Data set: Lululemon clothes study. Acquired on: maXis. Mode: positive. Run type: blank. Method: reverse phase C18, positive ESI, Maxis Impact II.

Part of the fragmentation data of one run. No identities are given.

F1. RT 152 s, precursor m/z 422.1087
422.1061,"1.000";
124.0377,"0.455";
250.0723,"0.400";
177.0572,"0.391";
226.0593,"0.336";
251.0639,"0.327";
137.0292,"0.300";
351.0452,"0.300";
106.0300,"0.291";
349.2081,"0.291";
412.6601,"0.291";
79.0573,"0.264";
127.0402,"0.255";
171.0592,"0.255";
263.0881,"0.255";
317.0887,"0.255";
223.0959,"0.245";
232.1633,"0.245";
387.1752,"0.245";
198.0773,"0.236";
248.0940,"0.236";
281.1571,"0.236";
324.0881,"0.236";
420.2190,"0.236";
213.1116,"0.227";
209.0783,"0.209";
222.0975,"0.209";
254.1468,"0.209"

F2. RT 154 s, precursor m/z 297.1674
297.1651,"1.000";
245.1141,"0.433";
149.0611,"0.308";
115.0375,"0.208";
203.0739,"0.204";
262.1587,"0.171";
149.0303,"0.167";
99.0437,"0.162";
97.0638,"0.154";
173.0997,"0.154";
152.0822,"0.150";
133.0972,"0.146";
295.1173,"0.146";
145.0723,"0.137";
260.0798,"0.137";
88.0502,"0.133";
147.0434,"0.133";
215.0289,"0.133";
278.1047,"0.133";
115.0781,"0.129";
111.0527,"0.125";
116.0418,"0.125";
178.0896,"0.125";
209.1157,"0.125";
199.1550,"0.121";
203.0437,"0.121";
250.0836,"0.121";
281.1353,"0.121"

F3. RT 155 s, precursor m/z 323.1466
323.1466,"1.000";
241.1546,"0.238";
321.1432,"0.238";
143.0978,"0.201";
255.0334,"0.189";
216.1254,"0.183";
237.0284,"0.177";
218.0767,"0.165";
167.0665,"0.159";
280.2463,"0.159";
209.1301,"0.152";
237.1204,"0.152";
287.1460,"0.152";
161.1278,"0.146";
215.0873,"0.146";
286.1412,"0.146";
219.0188,"0.140";
321.2371,"0.140";
227.0005,"0.128";
230.1106,"0.128";
303.1181,"0.122";
265.0784,"0.116";
139.0837,"0.110";
213.1378,"0.110";
287.0919,"0.098";
229.1118,"0.085";
282.0027,"0.049";
82.8775,"0.037"

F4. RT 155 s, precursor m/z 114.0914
114.0924,"1.000";
113.9784,"0.101";
114.1443,"0.066";
113.8913,"0.055";
113.9997,"0.029"

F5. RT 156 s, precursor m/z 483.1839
483.1866,"1.000";
137.0600,"0.244";
251.0806,"0.136";
281.1073,"0.136";
267.1559,"0.130";
315.1244,"0.127";
316.1185,"0.119";
283.1512,"0.116";
351.1837,"0.110";
451.1762,"0.108";
175.1335,"0.099";
184.0736,"0.099";
237.0255,"0.099";
480.6900,"0.099";
464.1772,"0.096";
216.1021,"0.094";
259.0982,"0.094";
239.1257,"0.091";
298.1290,"0.091";
243.1971,"0.088";
194.0759,"0.085";
272.0955,"0.085";
112.0920,"0.082";
269.0948,"0.082";
285.1384,"0.082";
344.3356,"0.082";
189.1389,"0.079";
226.1165,"0.079"

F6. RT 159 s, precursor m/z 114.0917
114.0911,"1.000";
95.0865,"0.081"

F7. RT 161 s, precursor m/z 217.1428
217.1429,"1.000";
107.0848,"0.285";
153.0935,"0.247";
210.0616,"0.228";
97.1150,"0.215";
125.0283,"0.209";
201.1226,"0.209";
125.0995,"0.203";
171.1428,"0.203";
183.0969,"0.190";
205.0695,"0.190";
173.0761,"0.184";
181.1752,"0.177";
196.0870,"0.177";
186.1056,"0.171";
131.0809,"0.165";
135.0782,"0.165";
197.0447,"0.165";
111.0424,"0.158";
101.0617,"0.152";
109.0910,"0.152";
201.0935,"0.146";
127.0022,"0.139";
131.1014,"0.139";
155.1008,"0.127";
159.0794,"0.127";
187.0659,"0.120";
199.0991,"0.120"

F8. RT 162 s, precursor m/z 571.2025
181.0491,"1.000";
182.0518,"0.208";
327.1663,"0.208";
325.1651,"0.197";
327.1324,"0.197";
167.0692,"0.185";
267.1660,"0.174";
200.0669,"0.166";
343.1395,"0.166";
400.1433,"0.162";
207.0992,"0.158";
344.1197,"0.143";
241.0498,"0.139";
324.2499,"0.139";
268.1293,"0.131";
177.0548,"0.124";
229.1090,"0.124";
248.1352,"0.124";
300.0819,"0.124";
329.1507,"0.124";
339.1432,"0.124";
346.1118,"0.124";
451.2638,"0.124";
265.1371,"0.120";
311.1476,"0.120";
322.1198,"0.120";
569.1878,"0.120";
295.1280,"0.116"

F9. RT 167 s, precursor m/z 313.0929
311.1446,"1.000";
151.0412,"0.723";
128.0477,"0.393";
279.1405,"0.393";
197.1212,"0.366";
295.1170,"0.366";
267.1333,"0.330";
157.1134,"0.312";
225.0948,"0.312";
199.1098,"0.295";
261.0536,"0.295";
294.1394,"0.295";
311.1779,"0.295";
105.0328,"0.286";
111.0442,"0.286";
195.0394,"0.277";
275.1632,"0.268";
181.1239,"0.259";
212.1299,"0.259";
233.0834,"0.259";
241.1296,"0.259";
259.1907,"0.259";
198.1359,"0.250";
227.0873,"0.250";
108.0553,"0.241";
183.1045,"0.241";
204.1062,"0.241";
253.1570,"0.241"

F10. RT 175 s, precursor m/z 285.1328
285.1331,"1.000";
211.0987,"0.415";
158.0434,"0.354";
267.1553,"0.331";
193.0920,"0.300";
143.1048,"0.292";
231.0388,"0.292";
283.1574,"0.277";
160.0854,"0.261";
205.0919,"0.254";
269.1544,"0.254";
95.0476,"0.231";
205.0434,"0.231";
249.1930,"0.231";
149.0667,"0.223";
215.1076,"0.223";
236.0726,"0.223";
267.0923,"0.223";
99.0377,"0.215";
112.0876,"0.215";
179.1434,"0.208";
228.1240,"0.208";
155.0262,"0.200";
203.1089,"0.192";
221.1280,"0.185";
213.1045,"0.177";
240.2307,"0.177";
252.1948,"0.177"

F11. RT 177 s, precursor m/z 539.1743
181.0490,"1.000";
267.1565,"0.752";
268.1587,"0.434";
197.0828,"0.341";
269.1689,"0.318";
537.2701,"0.318";
343.0948,"0.310";
151.0462,"0.287";
222.0147,"0.287";
125.1151,"0.279";
325.0997,"0.279";
297.1670,"0.271";
375.1479,"0.264";
325.1613,"0.256";
407.1971,"0.256";
296.1654,"0.248";
311.1473,"0.240";
321.1290,"0.240";
437.1820,"0.240";
163.0803,"0.233";
309.0623,"0.233";
193.0535,"0.225";
295.1504,"0.225";
398.0624,"0.225";
415.1766,"0.225";
507.1680,"0.225";
182.0474,"0.217";
238.1345,"0.217"

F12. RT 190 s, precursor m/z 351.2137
351.2142,"1.000";
349.1418,"0.229";
276.1314,"0.223";
97.1052,"0.204";
206.1232,"0.204";
268.0995,"0.198";
277.1483,"0.198";
157.0988,"0.185";
207.1366,"0.185";
317.2347,"0.185";
333.1769,"0.185";
193.0813,"0.178";
203.0951,"0.178";
245.1235,"0.178";
315.1525,"0.178";
107.0848,"0.172";
143.0789,"0.172";
188.1133,"0.172";
149.0937,"0.166";
107.0457,"0.159";
121.0610,"0.159";
189.1363,"0.159";
218.1329,"0.159";
249.1181,"0.159";
335.2285,"0.159";
165.0906,"0.153";
177.0893,"0.153";
333.3570,"0.153"

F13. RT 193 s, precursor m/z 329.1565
329.1573,"1.000";
295.1924,"0.147";
125.0974,"0.115";
133.1066,"0.078";
179.0346,"0.076";
201.0542,"0.076";
156.0921,"0.074";
293.1746,"0.074";
157.0832,"0.071";
204.0870,"0.071";
311.1259,"0.071";
311.1918,"0.069";
172.1318,"0.066";
187.1669,"0.064";
219.1401,"0.060";
143.1053,"0.059";
197.1147,"0.059";
219.2256,"0.059";
155.0978,"0.057";
205.1200,"0.057";
165.0907,"0.055";
174.1048,"0.055";
174.9678,"0.055";
190.1374,"0.055";
227.1301,"0.055";
296.1821,"0.055";
167.0771,"0.053";
197.0169,"0.053"

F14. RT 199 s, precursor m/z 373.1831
373.1829,"1.000";
315.1915,"0.118";
339.1525,"0.118";
167.0307,"0.104";
348.1602,"0.101";
181.1271,"0.095";
295.0700,"0.095";
321.1236,"0.089";
149.0622,"0.086";
183.0997,"0.086";
244.1082,"0.086";
261.1059,"0.086";
327.1377,"0.086";
151.0748,"0.083";
153.0517,"0.083";
321.1771,"0.083";
337.1566,"0.083";
341.1898,"0.083";
176.1102,"0.080";
186.1085,"0.080";
332.0531,"0.080";
332.1584,"0.080";
138.0431,"0.077";
181.0574,"0.077";
207.1338,"0.077";
293.1234,"0.077";
175.1100,"0.071";
189.1637,"0.071"

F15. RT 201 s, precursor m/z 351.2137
351.2122,"1.000";
165.0930,"0.200";
196.0980,"0.173";
333.2076,"0.173";
341.1096,"0.165";
240.1198,"0.149";
183.0976,"0.145";
349.1571,"0.145";
173.0943,"0.141";
313.1085,"0.141";
313.1843,"0.137";
127.0605,"0.133";
261.1537,"0.133";
181.0464,"0.125";
201.0962,"0.125";
349.1228,"0.122";
349.1995,"0.122";
207.1364,"0.114";
293.1649,"0.114";
335.2574,"0.114";
291.0978,"0.110";
305.1326,"0.106";
335.1261,"0.102";
141.0565,"0.098";
173.1493,"0.098";
195.1096,"0.098";
265.1434,"0.098";
278.0937,"0.098"

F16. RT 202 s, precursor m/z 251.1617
251.1615,"1.000";
154.0557,"0.144";
170.0630,"0.140";
207.1362,"0.140";
109.0679,"0.136";
105.0724,"0.119";
140.0458,"0.119";
199.1128,"0.115";
234.0545,"0.107";
137.1318,"0.103";
187.1364,"0.103";
125.0637,"0.099";
198.1024,"0.099";
223.1761,"0.095";
175.1122,"0.091";
192.1247,"0.091";
216.1400,"0.091";
233.1535,"0.091";
224.0874,"0.082";
249.1616,"0.082";
109.0950,"0.078";
242.0305,"0.074";
205.1148,"0.066";
235.1709,"0.066";
233.1018,"0.058";
242.9516,"0.053"

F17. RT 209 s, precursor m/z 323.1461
323.1463,"1.000";
321.1686,"0.329";
271.1701,"0.301";
182.0609,"0.281";
289.1761,"0.247";
199.1497,"0.240";
215.0438,"0.240";
244.1392,"0.212";
305.1815,"0.212";
109.0681,"0.205";
171.0204,"0.205";
173.0892,"0.205";
139.0345,"0.199";
99.0775,"0.192";
108.0887,"0.192";
208.1668,"0.192";
307.1573,"0.192";
166.0848,"0.185";
177.0946,"0.185";
127.0629,"0.178";
157.1213,"0.178";
183.0996,"0.178";
199.1300,"0.178";
308.0899,"0.178";
99.0359,"0.171";
265.1338,"0.171";
131.0832,"0.164";
131.9831,"0.164"

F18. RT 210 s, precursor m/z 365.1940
365.1935,"1.000";
363.2169,"0.430";
363.1826,"0.341";
165.0140,"0.274";
160.0833,"0.267";
221.1465,"0.267";
255.0658,"0.267";
270.0827,"0.267";
151.1018,"0.259";
175.0600,"0.252";
101.0598,"0.244";
193.0870,"0.244";
235.1288,"0.244";
207.0995,"0.237";
111.0464,"0.230";
293.1951,"0.230";
347.1653,"0.230";
193.0427,"0.222";
317.0966,"0.222";
349.1896,"0.222";
151.0284,"0.215";
320.1466,"0.215";
183.1067,"0.207";
159.0871,"0.200";
205.0811,"0.200";
253.1515,"0.200";
348.1838,"0.193";
98.0594,"0.185"

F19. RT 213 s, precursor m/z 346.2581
346.2613,"1.000";
309.2079,"0.225";
196.1362,"0.216";
173.1177,"0.208";
291.1970,"0.208";
249.1813,"0.182";
311.2241,"0.182";
344.1885,"0.177";
301.0768,"0.169";
165.1036,"0.165";
207.1024,"0.160";
214.1456,"0.151";
133.0998,"0.147";
252.9932,"0.143";
178.1140,"0.139";
141.0970,"0.134";
95.0460,"0.130";
137.0646,"0.130";
211.1329,"0.130";
284.1009,"0.130";
337.7276,"0.130";
165.1343,"0.125";
187.0961,"0.125";
233.1755,"0.125";
289.1345,"0.125";
313.2215,"0.125";
311.1671,"0.121";
328.3009,"0.121"

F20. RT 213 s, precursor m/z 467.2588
467.2608,"1.000";
465.2539,"0.418";
249.1487,"0.267";
465.2070,"0.222";
251.1278,"0.191";
125.1020,"0.173";
167.1081,"0.160";
192.0827,"0.160";
253.1485,"0.160";
432.0969,"0.160";
222.9895,"0.147";
409.2166,"0.147";
390.0973,"0.142";
127.0788,"0.138";
194.0818,"0.138";
271.0951,"0.138";
273.1187,"0.138";
283.0177,"0.138";
360.0887,"0.138";
430.1122,"0.133";
464.7361,"0.133";
447.3092,"0.129";
97.0288,"0.124";
137.0996,"0.124";
181.0469,"0.124";
227.0522,"0.124";
311.1390,"0.124";
353.1763,"0.124"

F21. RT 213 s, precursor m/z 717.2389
181.0498,"1.000";
343.1018,"0.266";
199.0578,"0.183";
344.1051,"0.161";
714.4050,"0.127";
151.0407,"0.118";
357.1306,"0.118";
299.1276,"0.111";
548.6717,"0.111";
543.1937,"0.105";
307.0795,"0.102";
361.1794,"0.102";
384.1891,"0.102";
399.1327,"0.102";
167.0360,"0.099";
182.0513,"0.099";
462.2622,"0.099";
473.1671,"0.099";
219.0666,"0.096";
431.1536,"0.096";
549.2363,"0.096";
574.6946,"0.096";
174.0813,"0.093";
351.1844,"0.093";
372.2100,"0.093";
549.1756,"0.093";
225.0790,"0.090";
397.2809,"0.090"

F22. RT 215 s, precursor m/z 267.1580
267.1556,"1.000";
153.0931,"0.183";
173.1104,"0.170";
123.0390,"0.156";
133.0975,"0.156";
125.0997,"0.151";
169.0522,"0.151";
183.0969,"0.142";
249.1220,"0.142";
179.0294,"0.138";
207.0967,"0.138";
111.0847,"0.133";
135.0830,"0.133";
181.1192,"0.133";
178.0953,"0.128";
180.0995,"0.128";
209.1133,"0.128";
251.1278,"0.128";
109.0724,"0.124";
178.1325,"0.124";
189.1283,"0.124";
93.0529,"0.119";
194.0901,"0.119";
249.1128,"0.119";
95.0829,"0.115";
163.0374,"0.110";
170.0635,"0.110";
151.1068,"0.106"

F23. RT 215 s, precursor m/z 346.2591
346.2556,"1.000";
160.1338,"0.352";
113.0952,"0.250";
291.1935,"0.236";
293.2131,"0.227";
270.1253,"0.222";
165.0780,"0.185";
89.0211,"0.171";
109.1057,"0.171";
136.0708,"0.167";
175.0600,"0.167";
143.1101,"0.162";
189.0937,"0.162";
127.1124,"0.153";
214.1418,"0.153";
183.0971,"0.148";
192.1391,"0.148";
199.1190,"0.148";
119.0863,"0.144";
145.0487,"0.144";
156.1445,"0.144";
188.0890,"0.144";
209.0673,"0.144";
142.1231,"0.139";
152.0802,"0.139";
231.1758,"0.139";
249.1624,"0.139";
267.0932,"0.139"

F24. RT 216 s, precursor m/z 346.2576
346.2595,"1.000";
291.1953,"0.369";
313.1544,"0.341";
95.0866,"0.222";
309.1815,"0.222";
235.1316,"0.210";
182.0588,"0.199";
188.1079,"0.199";
232.1620,"0.199";
267.0734,"0.199";
311.1814,"0.199";
344.1770,"0.199";
327.2152,"0.188";
328.3943,"0.188";
330.1396,"0.188";
195.0482,"0.182";
231.1331,"0.182";
233.1631,"0.182";
265.1437,"0.182";
150.1265,"0.176";
151.1090,"0.176";
247.1199,"0.176";
153.1059,"0.170";
169.1219,"0.170";
283.1782,"0.170";
299.1927,"0.170";
331.2080,"0.170";
249.1638,"0.165"

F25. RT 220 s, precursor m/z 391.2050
391.2087,"1.000";
203.0922,"0.258";
371.1420,"0.245";
373.1977,"0.227";
251.1463,"0.172";
277.1282,"0.167";
201.1273,"0.155";
244.1111,"0.150";
179.1037,"0.146";
258.1336,"0.146";
120.0922,"0.142";
217.1456,"0.142";
251.1242,"0.142";
127.1099,"0.137";
167.1052,"0.137";
264.1230,"0.137";
149.0256,"0.133";
175.0808,"0.133";
185.0811,"0.133";
205.0815,"0.133";
111.0465,"0.129";
149.0985,"0.129";
231.1300,"0.129";
237.1175,"0.129";
336.2136,"0.129";
373.2512,"0.129";
209.1188,"0.124";
181.1162,"0.120"

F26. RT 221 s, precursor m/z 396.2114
293.1367,"1.000";
377.2440,"0.958";
282.1468,"0.917";
264.1719,"0.854";
165.1289,"0.729";
119.0882,"0.708";
233.1447,"0.708";
123.0653,"0.688";
205.1264,"0.688";
359.2056,"0.688";
218.1375,"0.646";
359.2646,"0.646";
381.3474,"0.646";
145.0628,"0.625";
250.0524,"0.625";
361.3172,"0.625";
133.0651,"0.605";
148.1177,"0.605";
373.1281,"0.605";
171.1010,"0.583";
197.0865,"0.583";
222.1097,"0.583";
262.1912,"0.583";
308.1562,"0.583";
377.2766,"0.583";
111.0822,"0.563";
175.0703,"0.563";
180.0431,"0.563"

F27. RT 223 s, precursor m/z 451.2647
451.2661,"1.000";
449.2115,"0.329";
449.2498,"0.284";
247.1288,"0.280";
225.1022,"0.196";
242.0925,"0.178";
433.2527,"0.173";
429.0624,"0.164";
449.2928,"0.164";
173.0915,"0.156";
232.1026,"0.156";
248.1253,"0.151";
337.7119,"0.151";
353.1939,"0.151";
108.0823,"0.147";
381.1874,"0.147";
419.1744,"0.142";
125.0937,"0.138";
135.1080,"0.138";
211.0872,"0.138";
319.1701,"0.133";
335.1841,"0.133";
227.1305,"0.129";
431.2225,"0.129";
95.0418,"0.124";
167.1024,"0.124";
206.0885,"0.124";
283.1575,"0.124"

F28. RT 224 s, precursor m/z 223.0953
223.0939,"1.000";
213.0854,"0.192";
187.1554,"0.182";
180.0775,"0.153";
205.1199,"0.153";
148.1126,"0.118";
158.1010,"0.113";
195.0673,"0.108";
186.1325,"0.103";
165.0851,"0.099";
149.1007,"0.074"

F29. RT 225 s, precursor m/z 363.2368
167.0658,"1.000";
326.2102,"0.816";
173.1247,"0.617";
180.0588,"0.617";
219.1218,"0.600";
261.1180,"0.567";
191.0799,"0.550";
295.1924,"0.550";
308.2082,"0.550";
327.2264,"0.550";
171.1216,"0.533";
177.0863,"0.533";
299.1610,"0.533";
347.1772,"0.533";
177.0624,"0.517";
266.1428,"0.517";
175.1043,"0.500";
287.1593,"0.500";
155.1055,"0.483";
261.1734,"0.483";
341.0945,"0.483";
111.0716,"0.467";
361.1501,"0.467";
195.0562,"0.450";
215.1690,"0.450";
99.0446,"0.433";
291.1926,"0.433";
316.2310,"0.433"

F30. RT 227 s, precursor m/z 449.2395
449.2385,"1.000";
245.1363,"0.605";
427.1797,"0.592";
434.2263,"0.592";
129.0979,"0.579";
167.0732,"0.566";
243.1567,"0.553";
95.0497,"0.526";
234.1126,"0.474";
422.2016,"0.474";
121.0653,"0.460";
221.0928,"0.460";
351.2172,"0.460";
447.2285,"0.460";
176.0492,"0.447";
335.1918,"0.447";
411.2106,"0.447";
171.1010,"0.434";
229.0968,"0.421";
352.2181,"0.421";
412.1428,"0.421";
220.0842,"0.408";
245.1057,"0.408";
190.1121,"0.395";
216.0845,"0.395";
431.2296,"0.395";
199.0203,"0.382";
429.2121,"0.382"

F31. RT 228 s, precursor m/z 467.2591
465.2478,"1.000";
467.2539,"0.839";
191.1198,"0.419";
214.0695,"0.419";
389.6877,"0.398";
181.0921,"0.387";
448.2693,"0.387";
167.1053,"0.376";
209.0843,"0.376";
333.1424,"0.376";
207.1021,"0.365";
203.0298,"0.355";
465.1816,"0.355";
163.0447,"0.344";
183.0645,"0.344";
193.1255,"0.344";
235.1346,"0.344";
249.1369,"0.344";
449.2083,"0.344";
176.0255,"0.333";
195.1066,"0.333";
261.0799,"0.333";
325.1578,"0.333";
279.1276,"0.323";
189.1088,"0.312";
190.0850,"0.312";
251.1318,"0.312";
305.1606,"0.312"

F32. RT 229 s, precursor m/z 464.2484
431.2668,"1.000";
185.1153,"0.618";
251.1252,"0.574";
261.2440,"0.574";
255.1323,"0.559";
123.1095,"0.544";
191.1059,"0.544";
201.1274,"0.544";
445.2303,"0.529";
289.0663,"0.515";
198.1224,"0.471";
245.0953,"0.471";
267.1629,"0.471";
303.1497,"0.471";
189.1280,"0.456";
237.8050,"0.456";
245.1421,"0.456";
340.0991,"0.456";
437.1613,"0.456";
164.0788,"0.441";
173.0839,"0.441";
257.1178,"0.441";
283.2283,"0.441";
334.2046,"0.441";
94.0312,"0.427";
136.0845,"0.427";
184.0925,"0.427";
217.1449,"0.427"

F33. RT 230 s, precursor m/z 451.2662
449.2496,"1.000";
451.2658,"0.940";
449.2098,"0.411";
245.1379,"0.311";
431.2314,"0.285";
195.1047,"0.265";
251.1210,"0.258";
137.0620,"0.245";
255.1004,"0.238";
267.1415,"0.232";
296.1963,"0.232";
141.0920,"0.225";
155.1093,"0.225";
173.1180,"0.225";
145.1060,"0.219";
297.2048,"0.219";
147.0798,"0.212";
125.0594,"0.205";
240.0860,"0.205";
213.1041,"0.199";
290.8159,"0.199";
305.1745,"0.199";
333.1521,"0.199";
335.1797,"0.199";
165.0930,"0.192";
265.1532,"0.192";
271.1634,"0.192";
289.1204,"0.192"

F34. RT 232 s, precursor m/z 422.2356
388.2034,"1.000";
420.2762,"0.638";
123.0387,"0.594";
217.1165,"0.551";
175.0979,"0.507";
112.1130,"0.493";
393.9643,"0.493";
161.0949,"0.478";
385.1564,"0.478";
393.2215,"0.478";
251.1650,"0.464";
261.1600,"0.464";
387.1881,"0.464";
387.4692,"0.464";
227.1255,"0.449";
403.2240,"0.449";
143.0716,"0.435";
253.0305,"0.435";
265.1011,"0.435";
123.0806,"0.420";
217.1372,"0.420";
243.1534,"0.420";
402.2506,"0.420";
167.0664,"0.406";
169.1061,"0.406";
338.1880,"0.406";
168.0976,"0.391";
221.0779,"0.391"

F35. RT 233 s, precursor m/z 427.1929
427.1969,"1.000";
425.2068,"0.481";
204.0921,"0.321";
209.0711,"0.314";
245.0637,"0.237";
125.0971,"0.231";
299.1817,"0.231";
115.0716,"0.218";
408.3105,"0.218";
99.0357,"0.212";
117.1121,"0.212";
144.1191,"0.212";
171.1060,"0.212";
183.0965,"0.212";
267.1444,"0.212";
330.6566,"0.212";
143.1191,"0.205";
151.0491,"0.205";
178.9675,"0.205";
207.0588,"0.205";
223.0958,"0.205";
294.1088,"0.205";
333.1164,"0.205";
381.2262,"0.205";
193.1307,"0.192";
297.1357,"0.192";
347.0603,"0.192";
398.1612,"0.192"

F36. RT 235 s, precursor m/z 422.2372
209.1128,"1.000";
227.1266,"0.780";
387.2013,"0.756";
215.1253,"0.646";
385.2230,"0.585";
405.2220,"0.463";
181.1053,"0.415";
193.1253,"0.390";
236.1217,"0.378";
163.0751,"0.366";
249.1083,"0.366";
251.1618,"0.366";
407.2369,"0.366";
167.0407,"0.354";
189.1195,"0.354";
199.0960,"0.354";
207.1018,"0.354";
209.0812,"0.354";
293.1671,"0.354";
308.1594,"0.354";
330.2368,"0.354";
187.0493,"0.342";
203.1033,"0.342";
197.1143,"0.329";
264.1843,"0.329";
164.1143,"0.317";
222.9888,"0.317";
223.1435,"0.317"

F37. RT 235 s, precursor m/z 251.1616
251.1588,"1.000";
158.0835,"0.241";
235.1292,"0.171";
243.1068,"0.171";
204.1348,"0.153";
235.1678,"0.147";
195.0979,"0.141";
124.1123,"0.135";
132.0652,"0.129";
139.0014,"0.129";
175.0701,"0.118";
175.1465,"0.112"

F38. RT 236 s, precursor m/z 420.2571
383.2024,"1.000";
182.2003,"0.920";
163.1513,"0.880";
405.2299,"0.840";
385.2155,"0.740";
410.6801,"0.720";
107.0496,"0.700";
217.0691,"0.680";
168.0150,"0.660";
307.0992,"0.660";
401.2668,"0.660";
99.0456,"0.640";
223.1285,"0.620";
375.2039,"0.620";
247.1069,"0.600";
301.1415,"0.600";
234.1581,"0.580";
107.0887,"0.560";
164.0632,"0.560";
193.1280,"0.560";
259.1139,"0.560";
286.1006,"0.560";
321.1692,"0.560";
328.1050,"0.560";
385.2481,"0.560";
85.0269,"0.540";
141.0918,"0.540";
149.0132,"0.540"

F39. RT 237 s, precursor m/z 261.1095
261.1111,"1.000";
240.0644,"0.343";
205.0095,"0.324";
225.1174,"0.296";
109.1034,"0.278";
101.0596,"0.269";
115.0803,"0.269";
179.1436,"0.259";
209.1130,"0.259";
225.1532,"0.259";
133.0858,"0.222";
169.0726,"0.222";
227.1628,"0.213";
256.1224,"0.204";
218.1180,"0.194";
243.1567,"0.194";
239.0595,"0.176";
186.1382,"0.157";
244.1515,"0.157";
223.1526,"0.148";
184.0763,"0.111"

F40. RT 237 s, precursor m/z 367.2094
367.2057,"1.000";
173.1363,"0.417";
365.1927,"0.375";
255.1608,"0.285";
351.1911,"0.285";
100.0830,"0.271";
319.1100,"0.257";
251.1273,"0.250";
268.1189,"0.243";
109.0681,"0.236";
289.1745,"0.222";
310.1100,"0.222";
317.1919,"0.222";
139.0744,"0.215";
285.1687,"0.215";
289.1203,"0.215";
255.1258,"0.208";
125.0616,"0.201";
361.1506,"0.201";
179.0237,"0.194";
309.1778,"0.194";
253.1638,"0.188";
268.1678,"0.188";
211.0961,"0.181";
262.1556,"0.181";
299.0925,"0.181";
304.1629,"0.181";
351.2769,"0.181"

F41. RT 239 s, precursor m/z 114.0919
114.0916,"1.000";
114.1147,"0.207"

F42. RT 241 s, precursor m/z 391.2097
391.2083,"1.000";
389.1615,"0.229";
373.1988,"0.220";
376.2200,"0.184";
125.0951,"0.166";
371.2018,"0.161";
197.1398,"0.157";
165.1264,"0.152";
167.0307,"0.152";
191.0170,"0.148";
196.9777,"0.148";
237.1607,"0.148";
200.0952,"0.139";
204.0783,"0.139";
301.1145,"0.139";
291.1865,"0.135";
345.1235,"0.135";
123.0455,"0.130";
231.1150,"0.130";
294.2120,"0.130";
375.2461,"0.130";
197.1175,"0.126";
225.1624,"0.126";
374.1792,"0.126";
149.0622,"0.121";
189.0952,"0.121";
322.0699,"0.121";
373.2323,"0.121"

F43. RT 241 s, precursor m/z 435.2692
433.2168,"1.000";
207.0994,"0.884";
433.1817,"0.850";
233.0810,"0.750";
284.2348,"0.733";
119.0470,"0.650";
281.1443,"0.633";
233.1479,"0.616";
346.1713,"0.600";
299.1411,"0.567";
316.1361,"0.567";
433.3144,"0.550";
181.0815,"0.534";
337.2042,"0.534";
419.1998,"0.517";
235.1378,"0.500";
341.0843,"0.500";
190.0934,"0.483";
253.1070,"0.483";
179.1065,"0.467";
346.1192,"0.467";
361.9272,"0.467";
109.0994,"0.450";
263.1371,"0.450";
333.1753,"0.450";
95.0867,"0.433";
182.0932,"0.433";
225.1983,"0.433"

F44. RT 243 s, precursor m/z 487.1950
325.1439,"1.000";
261.1091,"0.240";
326.1476,"0.214";
485.2337,"0.188";
219.0987,"0.166";
192.0809,"0.160";
139.0721,"0.147";
191.0748,"0.147";
451.2587,"0.131";
469.2516,"0.131";
181.0861,"0.125";
267.1222,"0.125";
179.0691,"0.121";
83.0499,"0.118";
284.1575,"0.118";
327.1497,"0.118";
472.2788,"0.118";
329.0994,"0.115";
349.1529,"0.115";
203.1093,"0.112";
261.1830,"0.112";
433.2611,"0.112";
303.1428,"0.109";
227.0699,"0.105";
330.0854,"0.105";
107.0473,"0.102";
163.0499,"0.102";
177.0574,"0.102"

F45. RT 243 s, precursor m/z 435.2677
435.2732,"1.000";
245.1412,"0.510";
227.1248,"0.299";
231.1219,"0.296";
401.2168,"0.292";
433.2148,"0.241";
189.1111,"0.204";
281.0920,"0.194";
171.0985,"0.170";
384.2056,"0.163";
213.1085,"0.160";
175.1001,"0.153";
279.1410,"0.143";
433.2568,"0.139";
249.1558,"0.133";
318.3316,"0.133";
383.2068,"0.129";
181.0841,"0.126";
415.1728,"0.126";
415.2192,"0.122";
129.0505,"0.119";
193.1339,"0.119";
214.1203,"0.116";
261.1518,"0.116";
205.0895,"0.112";
211.1310,"0.112";
277.1018,"0.109";
149.0961,"0.105"

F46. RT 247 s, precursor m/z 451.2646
451.2657,"1.000";
449.2457,"0.344";
309.1701,"0.229";
393.2223,"0.205";
251.1288,"0.201";
443.2033,"0.201";
209.0758,"0.181";
414.2237,"0.170";
433.2615,"0.170";
228.1354,"0.146";
413.1990,"0.132";
449.2094,"0.128";
148.1251,"0.125";
283.1414,"0.125";
211.1441,"0.122";
245.0550,"0.118";
226.1467,"0.115";
357.2408,"0.115";
448.7064,"0.115";
105.0727,"0.111";
127.0764,"0.111";
391.2109,"0.111";
414.1992,"0.111";
95.0750,"0.108";
126.0972,"0.108";
431.2119,"0.108";
163.1466,"0.104";
197.0783,"0.104"

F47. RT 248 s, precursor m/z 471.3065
471.3079,"1.000";
102.0931,"0.259";
251.2008,"0.172";
469.2953,"0.161";
201.1309,"0.152";
242.1773,"0.121";
297.1681,"0.118";
98.0576,"0.115";
210.0623,"0.113";
138.0575,"0.110";
151.0712,"0.099";
219.1642,"0.099";
242.1246,"0.099";
267.1035,"0.099";
424.3120,"0.096";
195.1056,"0.093";
125.0487,"0.090";
151.0365,"0.090";
153.0915,"0.090";
194.1210,"0.090";
453.2643,"0.090";
469.2568,"0.090";
165.0911,"0.087";
179.1074,"0.087";
263.1207,"0.087";
263.1668,"0.087";
425.2572,"0.087";
223.1177,"0.085"

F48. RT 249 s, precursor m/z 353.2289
353.2292,"1.000";
351.2180,"0.500";
265.1050,"0.168";
249.1718,"0.163";
315.1987,"0.163";
257.1214,"0.153";
337.1996,"0.143";
343.1252,"0.143";
179.1066,"0.138";
245.1081,"0.138";
248.1480,"0.138";
249.0775,"0.138";
317.2456,"0.138";
203.0726,"0.133";
213.0831,"0.133";
167.0694,"0.128";
201.0938,"0.128";
222.1575,"0.128";
170.1207,"0.122";
173.1549,"0.122";
209.1537,"0.122";
241.1552,"0.122";
277.1419,"0.122";
333.2204,"0.122";
149.0963,"0.117";
317.1251,"0.117";
337.1532,"0.117";
152.1145,"0.112"

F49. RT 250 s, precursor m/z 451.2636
451.2663,"1.000";
449.2505,"0.284";
99.0439,"0.255";
319.1924,"0.198";
115.1211,"0.173";
143.1077,"0.169";
247.1702,"0.165";
201.1107,"0.161";
229.1274,"0.152";
98.9825,"0.140";
337.2080,"0.140";
410.7580,"0.136";
268.1063,"0.132";
293.1133,"0.132";
109.0724,"0.128";
205.0840,"0.128";
298.1260,"0.128";
413.1954,"0.128";
448.7465,"0.128";
173.1313,"0.123";
305.2237,"0.123";
244.1395,"0.119";
251.1250,"0.119";
291.1595,"0.119";
338.2181,"0.119";
357.1921,"0.119";
233.0787,"0.115";
303.1501,"0.115"

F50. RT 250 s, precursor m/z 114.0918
114.0921,"1.000";
96.0719,"0.112"

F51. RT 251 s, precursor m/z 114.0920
114.0921,"1.000";
97.0658,"0.111"
